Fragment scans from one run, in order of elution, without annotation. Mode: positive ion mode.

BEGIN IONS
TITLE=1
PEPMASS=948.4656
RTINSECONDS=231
159.072 12
169.098 13
227.065 39
245.075 21
258.109 12
288.118 36
301.151 15
316.112 100
387.150 46
486.213 11
END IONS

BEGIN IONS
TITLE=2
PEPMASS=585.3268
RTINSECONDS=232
129.101 51
130.048 24
141.104 27
159.092 24
185.095 25
186.125 27
203.146 27
216.094 54
386.195 23
558.018 100
END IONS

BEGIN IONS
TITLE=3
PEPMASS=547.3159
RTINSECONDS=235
129.101 26
130.063 18
175.119 25
181.098 17
201.125 22
226.118 100
325.184 34
361.218 24
490.261 30
495.254 16
END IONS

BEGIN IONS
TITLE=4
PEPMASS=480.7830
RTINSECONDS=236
120.080 100
127.086 17
158.093 21
165.101 26
175.118 36
186.089 19
215.135 24
257.161 20
259.106 25
387.266 24
END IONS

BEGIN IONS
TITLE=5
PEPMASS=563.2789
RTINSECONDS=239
110.070 100
120.079 38
129.102 50
159.076 75
187.071 68
209.104 53
209.142 46
287.136 54
308.173 63
370.168 46
END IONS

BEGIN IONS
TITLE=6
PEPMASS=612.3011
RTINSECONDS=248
110.071 25
120.079 13
136.075 18
166.060 14
207.124 12
235.118 28
237.122 100
238.126 14
265.117 28
589.327 11
END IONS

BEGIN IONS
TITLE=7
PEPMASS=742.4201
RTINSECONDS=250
106.048 34
129.102 83
183.113 35
201.124 34
205.118 100
228.170 37
229.119 52
325.187 36
517.301 50
740.419 47
END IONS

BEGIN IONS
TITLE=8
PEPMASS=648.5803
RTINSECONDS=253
110.072 43
146.060 26
157.133 62
185.128 100
188.071 27
205.094 27
213.086 43
235.121 27
284.122 35
315.145 26
END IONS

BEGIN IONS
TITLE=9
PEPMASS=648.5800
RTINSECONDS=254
110.070 40
129.103 48
157.133 100
158.136 31
185.092 44
185.126 45
188.071 58
213.084 38
217.136 29
387.186 50
END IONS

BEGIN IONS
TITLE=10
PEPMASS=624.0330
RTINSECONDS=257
477.988 5
540.005 12
558.014 4
622.029 100
END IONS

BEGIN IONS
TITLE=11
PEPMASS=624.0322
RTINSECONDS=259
477.988 4
540.005 11
558.013 4
622.029 100
END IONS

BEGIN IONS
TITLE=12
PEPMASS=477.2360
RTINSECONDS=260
130.051 30
144.011 16
162.020 56
173.124 18
179.049 100
191.048 19
233.058 42
245.061 16
291.058 16
308.089 69
END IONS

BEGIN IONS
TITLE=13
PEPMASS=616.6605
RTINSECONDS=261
159.073 66
173.093 70
173.127 62
200.100 55
201.126 69
203.124 44
477.988 100
491.238 51
511.281 56
543.232 48
END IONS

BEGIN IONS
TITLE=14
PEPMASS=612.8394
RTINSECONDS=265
120.080 100
165.102 63
186.089 17
242.079 13
259.107 12
276.134 25
299.171 12
390.175 12
439.228 12
538.298 16
END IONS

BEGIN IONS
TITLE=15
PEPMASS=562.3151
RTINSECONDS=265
120.080 100
165.102 66
185.165 25
186.087 23
213.160 28
239.150 35
276.135 26
299.167 19
321.152 22
387.269 23
END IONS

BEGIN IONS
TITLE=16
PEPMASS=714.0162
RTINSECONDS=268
120.080 100
129.101 25
207.114 24
213.084 26
226.154 26
249.124 38
277.117 32
407.152 25
585.371 28
642.390 34
END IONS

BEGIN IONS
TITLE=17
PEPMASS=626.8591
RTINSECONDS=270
120.081 72
121.085 15
233.165 49
234.147 20
261.159 27
262.163 13
541.007 12
623.029 24
624.029 100
625.035 32
END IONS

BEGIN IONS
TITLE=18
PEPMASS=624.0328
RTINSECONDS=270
477.988 5
540.005 11
558.014 4
622.028 100
END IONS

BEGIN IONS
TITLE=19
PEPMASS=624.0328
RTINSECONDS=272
477.988 5
540.005 12
622.029 100
END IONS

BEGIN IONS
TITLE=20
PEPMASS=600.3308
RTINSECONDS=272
110.069 33
120.080 72
121.082 31
129.102 100
143.081 31
143.117 27
147.113 34
171.113 66
223.155 27
242.146 31
END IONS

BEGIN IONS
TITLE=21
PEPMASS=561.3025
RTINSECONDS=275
136.079 27
146.059 34
159.077 25
166.061 47
188.070 100
205.095 41
237.133 88
350.222 25
351.215 26
356.146 23
END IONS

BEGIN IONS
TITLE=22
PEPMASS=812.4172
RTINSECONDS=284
199.106 36
245.125 24
261.158 33
282.147 24
318.166 100
319.169 25
330.180 35
348.189 33
449.253 20
812.412 21
END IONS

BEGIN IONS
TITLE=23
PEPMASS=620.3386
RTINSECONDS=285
331.953 13
393.970 22
413.974 20
415.971 12
455.985 17
475.992 20
477.988 36
540.005 100
541.006 9
558.014 29
END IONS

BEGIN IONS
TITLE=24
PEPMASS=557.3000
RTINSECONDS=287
110.071 38
120.080 100
130.088 19
171.112 20
185.164 39
186.168 22
209.103 16
213.158 16
251.150 16
343.161 16
END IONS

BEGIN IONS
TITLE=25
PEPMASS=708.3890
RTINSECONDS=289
120.081 53
129.102 23
216.135 18
233.164 100
234.167 24
261.159 56
270.145 15
332.192 12
357.178 15
498.255 12
END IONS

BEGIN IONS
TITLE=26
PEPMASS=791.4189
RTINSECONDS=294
129.102 59
136.069 22
166.058 25
209.139 20
220.107 29
237.132 100
399.230 24
451.267 21
540.001 21
659.346 28
END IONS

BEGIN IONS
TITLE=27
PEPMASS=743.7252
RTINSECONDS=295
131.079 55
159.078 61
159.088 70
254.148 61
258.145 66
416.261 68
430.230 48
525.296 46
602.328 47
659.345 100
END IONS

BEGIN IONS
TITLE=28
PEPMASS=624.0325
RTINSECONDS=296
477.988 5
540.005 12
622.028 100
END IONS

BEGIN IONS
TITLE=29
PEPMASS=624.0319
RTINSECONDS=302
477.988 4
540.005 13
558.015 4
622.029 100
END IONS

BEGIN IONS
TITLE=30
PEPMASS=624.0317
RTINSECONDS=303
477.987 6
540.004 14
558.015 4
622.029 100
END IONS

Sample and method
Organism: Homo sapiens
Instrument: maXis
Method: aqueous extract, maXis
Material: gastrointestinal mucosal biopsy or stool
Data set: Human dataset
Keywords: Human, Gastrointestinal tract
